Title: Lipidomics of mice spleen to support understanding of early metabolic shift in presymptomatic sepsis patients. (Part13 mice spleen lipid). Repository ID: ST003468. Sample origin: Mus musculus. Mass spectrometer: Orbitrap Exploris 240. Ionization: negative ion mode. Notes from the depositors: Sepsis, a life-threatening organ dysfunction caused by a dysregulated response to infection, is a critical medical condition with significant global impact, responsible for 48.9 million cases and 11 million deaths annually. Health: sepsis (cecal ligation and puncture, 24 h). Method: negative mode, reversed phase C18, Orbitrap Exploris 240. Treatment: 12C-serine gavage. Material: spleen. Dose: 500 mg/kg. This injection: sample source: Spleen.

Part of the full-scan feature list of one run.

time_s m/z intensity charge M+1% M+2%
392 730.178 3.0e6 1 75 34
392 740.546 2.1e6 1 47 -
393 719.149 1.3e7 1 67 80
393 729.177 3.9e6 - - -
393 521.083 2.0e6 - - -
393 773.068 1.6e6 - - -
393 774.069 1.3e6 - - -
393 522.083 1.2e6 - - -
394 593.122 2.9e8 1 58 43
394 683.172 4.6e7 1 64 50
394 639.128 8.5e6 1 57 40
394 797.165 7.3e6 - - -
395 203.087 1.9e6 - - -
395 594.184 1.3e6 - - -
397 828.094 1.4e7 1 73 55
397 249.978 2.6e6 - - -
397 235.926 2.1e6 - - -
398 546.189 7.6e6 1 29 87
398 556.218 3.1e6 1 34 63
398 893.155 2.4e6 1 81 -
398 550.183 2.1e6 1 31 12
399 600.225 1.3e6 1 47 66
399 547.322 1.2e6 1 35 -
400 591.329 2.1e6 1 35 7
400 206.973 7.8e6 1 5 2
404 939.161 1.4e6 1 89 78
405 747.565 9.5e6 1 45 12
405 817.157 1.4e6 1 79 69
409 850.560 5.1e6 1 53 26
411 895.154 1.6e6 1 61 -
413 750.529 2.8e6 1 46 11
419 782.637 1.3e6 1 46 13
422 834.528 7.2e6 1 52 16
429 776.544 8.7e6 1 47 13
429 906.118 2.2e6 1 71 81
429 898.087 2.0e6 1 63 48
429 896.089 1.8e6 1 72 -
430 887.193 5.0e6 1 68 56
434 953.536 1.4e6 1 55 16
435 885.549 2.2e7 1 54 16
439 826.560 2.6e7 1 51 14
439 762.507 7.5e6 1 48 14
439 894.547 1.8e6 1 49 14
444 746.512 1.3e6 - - -
449 747.517 1.6e6 1 38 10
450 922.076 1.5e6 - - -
450 923.078 1.4e6 - - -
450 852.575 7.7e6 1 52 16
450 947.181 6.2e6 1 81 66
450 869.165 6.2e6 1 79 99
450 932.104 3.7e6 1 82 74
450 896.186 3.0e6 1 75 66
450 903.153 2.4e6 1 80 68
450 924.077 1.4e6 1 63 41
451 202.079 2.2e6 1 12 -
451 816.178 1.5e6 - - -
452 788.523 3.5e6 1 58 15
452 743.139 7.5e7 1 72 59
452 833.189 6.4e6 1 81 67
452 789.144 4.6e6 1 73 53
453 815.178 1.8e6 - - -
454 810.528 9.4e6 1 48 13
454 817.156 4.3e6 - - -
454 818.157 3.6e6 1 82 38
454 727.108 2.7e6 1 65 58
454 744.563 1.6e6 1 54 14
455 803.196 4.4e6 1 76 58
457 802.560 3.2e7 1 48 13
457 932.517 1.2e6 - - -
459 667.141 2.8e7 1 63 51
459 595.101 7.8e6 1 53 40
459 870.547 2.3e6 1 47 15
459 713.146 2.1e6 1 58 49
459 793.168 2.1e6 1 74 92
460 873.159 3.0e6 1 79 67
460 836.544 2.2e6 1 52 18
460 871.184 1.6e6 1 73 -
461 902.113 6.9e6 1 78 64
461 892.084 3.3e6 1 76 90
468 843.167 1.2e6 1 70 56
470 786.528 3.5e6 1 47 -
471 828.575 8.2e6 1 51 16
471 743.139 3.7e6 1 72 59
471 833.189 1.2e6 1 75 68
472 893.155 1.3e6 1 82 72
472 738.508 1.2e7 1 47 12
480 1040.122 4.9e6 1 88 95
480 1032.091 4.4e6 1 79 60
480 1030.093 3.2e6 1 100 -
480 1050.151 2.8e6 1 99 80
480 1025.195 2.5e6 - - -
480 1020.222 1.2e6 - - -
481 945.202 3.0e6 1 58 27
482 223.028 9.1e6 - - -
482 224.027 1.4e6 1 11 -
483 951.234 7.4e7 1 88 79
483 313.078 2.8e7 1 20 14
483 239.060 1.7e7 - - -
483 943.204 7.2e6 1 70 -
483 387.097 3.4e6 1 29 20
483 968.223 3.0e6 1 89 79
483 202.079 2.6e6 1 15 -
483 297.047 2.6e6 - - -
483 241.056 1.8e6 - - -
483 941.205 6.4e6 1 88 -
483 240.059 2.3e6 - - -
483 1026.195 1.1e6 - - -
484 1021.197 9.8e6 1 97 82
484 461.116 2.2e6 1 37 26
484 977.230 1.5e6 1 94 78
484 1019.221 1.3e6 - - -
487 764.522 7.7e6 1 50 -
488 797.604 6.4e6 1 48 14
489 789.144 4.7e6 1 72 62
489 837.186 1.4e6 - - -
489 743.139 6.1e7 1 71 58
490 869.165 6.0e6 1 78 96
490 896.185 2.6e6 1 78 72
490 815.178 1.9e6 1 76 63
491 833.189 7.4e6 1 77 64
491 947.181 7.3e6 1 78 70
491 932.105 4.0e6 1 71 62
491 903.152 2.9e6 1 83 77
491 922.076 2.5e6 1 88 103
492 714.508 4.5e6 1 43 12
493 854.591 1.2e6 1 54 -
494 567.088 2.4e6 1 46 34
495 521.083 1.4e6 1 45 29
497 746.512 1.5e7 1 48 14
497 667.141 3.2e6 1 68 47
497 814.500 1.2e6 1 49 13
507 812.544 1.5e6 1 50 14
508 740.523 2.4e6 1 45 12
510 772.528 3.1e6 1 50 14
520 812.581 2.5e6 1 49 14
530 838.596 4.0e6 1 54 16
537 1085.128 2.4e6 1 102 97
538 722.513 2.4e7 1 46 12
538 790.500 1.8e6 1 50 13
538 854.591 1.5e6 1 51 15
538 852.470 1.1e6 1 48 18
542 775.596 1.9e6 1 47 12
543 878.591 1.4e6 1 55 22
544 817.157 5.2e6 1 80 66
544 727.107 2.3e6 1 68 52
544 907.207 1.4e6 1 82 70
545 1025.159 1.2e6 1 89 89
547 748.528 8.9e6 1 48 12
548 908.517 1.2e6 1 51 19
549 778.560 3.4e7 1 45 12
549 846.547 2.3e6 - - -
551 206.973 5.1e6 1 5 2
551 838.559 2.0e6 1 50 15
552 249.978 1.8e6 1 7 -
552 235.926 1.5e6 - - -
566 804.575 1.8e7 1 48 14
567 872.562 1.6e6 1 50 15
570 980.134 1.9e6 1 84 87
570 972.106 1.8e6 1 63 48
570 970.108 1.5e6 1 77 -
571 817.157 4.4e6 1 74 63
571 961.212 3.4e6 1 78 66
572 727.107 1.6e6 1 69 56
572 907.207 1.4e6 1 91 79
574 1021.200 1.3e6 1 85 79
580 788.544 2.4e6 1 45 -
580 766.539 1.6e6 1 47 12
581 582.510 4.6e6 1 42 8
581 572.481 1.8e6 1 39 33
581 599.500 1.2e6 1 41 9
582 650.497 2.2e6 1 39 8
585 854.591 9.4e6 1 53 16
585 790.539 8.3e6 1 51 15
588 830.591 3.1e6 1 49 15
589 803.105 3.4e6 1 73 60
608 893.155 1.7e6 1 81 70
610 830.591 6.7e6 1 50 14
610 965.195 2.8e6 1 96 86
610 875.145 1.1e6 1 84 71
613 716.523 1.8e6 - - -
616 1025.161 2.3e6 - - -
616 1028.159 1.4e6 1 55 -
618 1026.162 2.2e6 1 100 -
626 1109.108 1.7e6 - - -
627 1097.215 7.1e6 1 60 -
627 1116.139 4.4e6 - - -
627 1114.141 3.8e6 1 95 -
627 1118.137 2.1e6 1 55 -
627 817.157 1.4e6 1 69 62
628 743.139 7.1e6 1 64 54
628 1124.170 2.3e6 1 103 -
628 1127.174 1.3e6 - - -
628 1052.250 1.2e6 1 82 -
630 1042.242 3.1e6 - - -
630 834.526 2.4e6 1 51 17
630 1025.253 5.3e7 1 96 93
630 766.539 2.9e7 1 48 13
630 239.060 1.0e7 - - -
630 223.028 8.2e6 - - -
630 1017.222 6.0e6 1 71 46
630 1015.224 4.9e6 1 93 -
630 387.097 3.8e6 1 30 19
630 1093.240 1.8e6 1 94 -
630 297.047 1.6e6 - - -
630 1051.249 1.4e6 - - -
631 313.078 1.2e7 1 22 14
631 202.079 2.7e6 - - -
631 896.496 1.5e6 1 53 -
631 240.059 1.3e6 - - -
632 1043.243 3.0e6 1 92 55
633 1095.216 7.8e6 1 101 -
633 1099.214 2.5e6 1 47 -
633 742.539 1.1e6 1 57 16
633 1126.169 1.9e6 - - -
635 1104.112 2.9e6 1 91 -
636 1106.110 4.1e6 1 78 61
636 1117.139 3.3e6 - - -
637 792.553 2.3e6 1 52 17
653 764.581 1.7e6 1 45 14
657 742.539 4.2e6 1 45 13
661 750.544 4.2e6 1 48 13
662 206.973 2.5e6 - - -
664 774.544 2.4e6 1 52 -
666 790.596 2.5e6 1 48 13
685 988.046 1.2e6 1 63 54
717 750.544 6.3e6 1 46 12
730 806.591 1.2e6 1 51 -
752 1035.230 2.8e6 1 89 75
752 1046.124 2.4e6 1 66 55
753 855.659 2.7e6 1 54 -
753 1044.126 1.7e6 1 82 -
753 832.607 1.2e6 1 57 15
754 1054.156 1.3e6 1 81 105
766 1011.200 2.3e6 1 96 83
766 1079.188 1.7e6 1 92 98
767 1003.170 1.2e6 1 66 48
768 794.570 2.7e6 - - -
770 795.573 1.4e6 1 27 -
783 1081.177 1.6e6 1 77 71
783 1100.089 1.4e6 1 88 103
783 1028.192 1.3e6 1 96 97
784 965.195 4.2e6 - - -
784 1079.188 1.5e6 1 90 -
784 1003.170 1.2e6 1 70 46
785 967.194 3.7e6 1 61 -
785 875.145 1.5e6 1 85 72
789 593.122 2.0e6 1 51 40
790 1180.125 3.5e6 1 77 73
790 1190.157 2.7e6 1 78 -
790 1188.159 2.0e6 1 102 -
790 1178.126 2.0e6 1 107 -
791 1099.271 1.2e8 1 103 105
791 239.060 3.8e7 - - -
791 223.028 3.3e7 - - -
791 313.078 1.4e7 1 20 13
791 1091.241 1.1e7 1 72 53
791 1089.242 8.7e6 1 97 -
791 202.079 6.8e6 1 13 -
791 387.097 6.3e6 1 23 16
791 1169.236 5.7e6 1 109 91
791 241.056 3.8e6 - - -
791 224.027 3.6e6 1 12 -
791 225.025 3.6e6 - - -
791 1116.266 3.0e6 1 110 -
791 1167.258 2.3e6 1 106 -
791 203.087 2.3e6 - - -
791 297.047 2.3e6 1 30 -
791 1125.267 1.5e6 1 103 -
792 1071.167 5.7e6 1 89 91
792 240.059 4.6e6 1 7 -
792 1115.210 3.4e6 1 66 90
792 965.195 3.2e7 1 93 84
792 875.145 1.1e7 1 85 72
792 1028.159 7.2e6 1 53 25
792 803.105 2.1e6 - - -
792 893.155 2.0e6 1 64 75
792 804.106 1.8e6 1 80 48
793 744.554 7.0e6 1 41 12
794 1192.157 1.3e6 1 65 36
796 1011.200 3.8e6 1 90 81
796 1085.127 1.3e6 - - -
796 778.575 1.2e6 1 47 -
797 1162.218 1.2e6 1 96 66
798 965.195 1.4e7 1 98 -
798 878.144 2.0e6 - - -
798 1001.171 1.7e6 1 94 104
798 970.192 1.7e6 1 44 -
799 852.656 2.6e6 1 54 15
800 206.973 1.3e6 - - -
804 1025.162 2.6e7 1 98 96
805 778.575 5.1e6 1 51 15
805 1139.154 3.6e6 1 89 95
805 1063.137 2.0e6 1 60 52
805 1088.156 1.5e6 1 87 87
805 1086.130 1.5e6 - - -
805 1061.138 1.4e6 1 94 -
805 802.575 1.1e6 1 45 -
806 951.233 4.9e6 1 89 78
807 1011.200 9.1e6 1 92 84
809 1003.170 6.1e6 1 62 41
809 1079.188 5.3e6 1 97 100
809 1001.171 4.7e6 1 87 -
809 1102.088 2.9e6 1 57 45
809 1028.182 2.9e6 1 92 88
809 879.142 2.7e6 1 38 -
809 1100.089 2.3e6 1 102 -
809 893.155 1.7e6 - - -
809 1153.187 1.3e6 - - -
810 965.195 3.3e7 - - -
810 968.193 1.7e7 1 52 -
810 876.145 9.8e6 - - -
810 1092.057 1.9e6 1 55 46
811 780.591 1.1e6 1 43 -
812 951.234 2.9e7 1 88 78
812 1019.221 5.6e6 1 82 69
812 941.205 4.4e6 1 78 99
812 815.178 2.6e6 1 77 61
812 905.228 2.3e6 - - -
812 906.229 2.2e6 1 76 50
812 593.122 1.3e6 - - -
812 743.138 1.3e6 1 76 56
814 1109.249 1.9e6 1 88 80
814 728.559 1.5e6 1 46 11
814 1120.142 1.4e6 - - -
814 965.195 3.5e7 1 93 86
814 875.145 1.4e7 1 78 73
814 803.105 2.4e6 1 68 61
814 893.155 1.9e6 1 75 82
816 1011.200 9.9e6 1 88 88
816 778.575 2.8e6 1 40 -
816 993.650 1.4e6 1 42 -
816 223.028 3.7e7 - - -
816 857.675 2.8e7 1 53 15
816 202.079 7.3e6 1 10 -
816 224.027 5.3e6 1 9 -
816 297.047 4.2e6 1 15 8
816 925.662 3.4e6 1 56 20
816 203.087 2.0e6 - - -
816 1200.288 1.4e6 1 88 64
816 822.601 1.3e6 1 32 -
817 1173.290 1.1e8 1 112 -
817 239.060 3.5e7 - - -
817 313.078 1.9e7 1 21 13
817 1165.261 7.3e6 1 78 68
817 1163.264 5.8e6 1 96 -
817 1243.262 5.2e6 1 89 87
817 240.059 4.4e6 1 13 -
817 225.025 3.9e6 - - -
817 1190.282 3.4e6 1 106 110
817 241.056 3.3e6 - - -
817 1241.276 2.9e6 1 118 -
817 387.097 2.6e6 1 41 17
817 1199.286 1.2e6 - - -
818 831.659 5.8e6 1 49 16
818 1175.184 3.1e6 1 111 -
818 1085.128 1.7e6 1 98 106
818 1272.207 1.4e6 1 107 -
818 815.178 6.8e6 - - -
818 816.179 5.8e6 - - -
818 743.139 5.1e6 1 69 51
818 817.177 4.9e6 1 49 24
819 1115.211 1.2e7 1 104 108
819 1026.162 7.0e6 1 97 57
819 1025.161 6.7e6 - - -
819 1264.177 1.8e6 1 75 -
819 1262.179 1.3e6 1 109 -
820 1229.205 1.9e6 1 117 103
820 1254.148 1.2e6 1 75 66
822 206.973 1.1e6 - - -
826 815.178 9.8e6 - - -
826 816.179 8.4e6 1 83 43
826 593.122 6.5e6 1 54 35
826 905.228 6.1e6 1 89 80
826 1019.221 3.8e6 1 87 80
826 941.205 3.1e6 1 83 100
826 639.128 2.4e6 1 57 36
826 743.139 2.3e6 1 64 55
826 968.225 2.1e6 1 88 75
827 1217.134 1.5e6 1 108 -
831 854.672 1.0e7 1 57 17
831 965.195 6.1e6 1 95 87
831 844.643 2.9e6 1 55 42
831 1055.245 2.5e6 - - -
831 922.659 2.1e6 1 63 17
831 1235.144 1.8e6 1 100 -
831 875.145 1.8e6 1 82 71
831 1058.244 1.6e6 1 58 30
831 1169.238 1.6e6 1 95 103
831 871.662 1.1e6 1 60 20
832 828.656 3.1e6 1 55 16
833 680.575 3.4e6 1 46 37
833 707.594 2.3e6 1 46 13
833 758.591 1.5e6 1 44 -
834 690.604 9.5e6 1 48 12
835 1327.172 1.4e6 1 129 -
836 1247.309 7.2e7 1 119 -
836 223.028 1.9e7 - - -
836 313.078 1.5e7 1 24 13
836 239.060 1.3e7 - - -
836 743.139 1.2e7 1 73 59
